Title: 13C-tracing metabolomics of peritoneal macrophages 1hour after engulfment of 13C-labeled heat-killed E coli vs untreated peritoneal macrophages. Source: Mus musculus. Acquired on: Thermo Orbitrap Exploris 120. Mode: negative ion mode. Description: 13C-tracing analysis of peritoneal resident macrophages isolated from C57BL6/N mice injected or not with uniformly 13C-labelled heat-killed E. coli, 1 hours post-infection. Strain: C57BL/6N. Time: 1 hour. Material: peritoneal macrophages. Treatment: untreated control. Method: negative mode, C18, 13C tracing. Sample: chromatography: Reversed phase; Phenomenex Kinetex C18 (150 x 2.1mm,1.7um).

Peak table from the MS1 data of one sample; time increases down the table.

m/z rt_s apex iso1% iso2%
478.975 40 9.1e5 17 -
385.008 40 8.8e5 - -
567.006 40 8.2e5 - -
762.961 40 8.2e5 17 -
80.917 40 7.5e5 - -
642.981 40 6.7e5 - -
565.969 40 5.7e5 36 -
600.971 40 5.5e5 - -
639.957 40 5.5e5 62 -
518.967 40 5.3e5 - -
627.976 40 5.2e5 24 -
778.992 40 4.9e5 - -
632.950 40 4.7e5 28 -
884.957 40 4.7e5 - -
579.966 40 4.4e5 - -
276.992 40 4.0e5 - -
185.043 40 3.6e5 - -
470.988 40 3.6e5 - -
724.984 40 3.6e5 - -
599.961 40 3.5e5 - -
591.947 40 3.4e5 - -
692.938 40 3.4e5 58 -
682.974 40 2.9e5 - -
552.991 40 2.6e5 - -
709.979 40 2.5e5 - -
635.991 40 2.4e5 - -
171.027 40 2.3e5 - -
490.972 40 2.3e5 - -
748.945 40 2.2e5 - -
806.987 40 2.2e5 - -
553.012 40 2.2e5 - -
966.959 40 2.1e5 - -
741.956 40 2.0e5 - -
729.975 40 2.0e5 - -
316.984 40 1.9e5 - -
912.952 40 1.9e5 - -
685.931 40 1.8e5 - -
644.929 40 1.8e5 - -
318.979 40 1.8e5 - -
317.977 40 1.8e5 - -
648.950 40 1.7e5 - -
610.970 40 1.7e5 - -
731.012 40 1.7e5 - -
658.976 40 1.6e5 - -
523.001 40 1.6e5 - -
494.995 40 1.5e5 - -
648.473 40 1.5e5 - -
672.991 40 1.3e5 - -
382.956 40 1.3e5 - -
772.907 40 1.3e5 - -
894.902 40 1.3e5 - -
754.993 40 1.2e5 - -
648.445 40 1.2e5 - -
396.972 40 9.6e5 - -
696.989 40 8.3e5 26 -
586.975 40 5.9e5 - -
649.009 40 5.5e5 - -
786.922 40 5.0e5 31 -
388.984 40 4.8e5 - -
720.950 40 4.8e5 - -
844.964 40 4.4e5 - -
821.003 40 4.4e5 - -
647.972 40 4.3e5 - -
557.954 40 4.0e5 - -
926.967 40 3.7e5 - -
721.959 40 3.7e5 - -
659.952 40 3.5e5 65 -
558.961 40 3.3e5 - -
688.973 40 3.1e5 - -
700.954 40 2.8e5 - -
668.977 40 2.7e5 - -
836.976 40 2.6e5 - -
826.915 40 2.5e5 - -
100.010 40 2.5e5 - -
794.966 40 2.3e5 - -
227.054 40 2.2e5 - -
124.002 40 2.1e5 - -
950.927 40 2.1e5 - -
903.006 40 2.1e5 - -
738.915 40 2.0e5 - -
485.024 40 2.0e5 - -
676.964 40 2.0e5 - -
634.994 40 2.0e5 - -
143.991 40 1.8e5 - -
679.920 40 1.8e5 - -
607.472 40 1.7e5 - -
664.984 40 1.4e5 - -
716.042 40 1.4e5 - -
572.976 40 1.3e5 - -
870.940 40 1.3e5 - -
418.974 40 1.1e5 - -
672.971 40 6.2e5 33 -
606.971 40 6.1e5 - -
704.919 40 4.8e5 - -
573.956 40 4.3e5 - -
712.964 40 3.6e5 - -
238.994 40 3.5e5 - -
594.961 40 3.2e5 - -
655.959 40 2.5e5 - -
651.937 40 2.4e5 - -
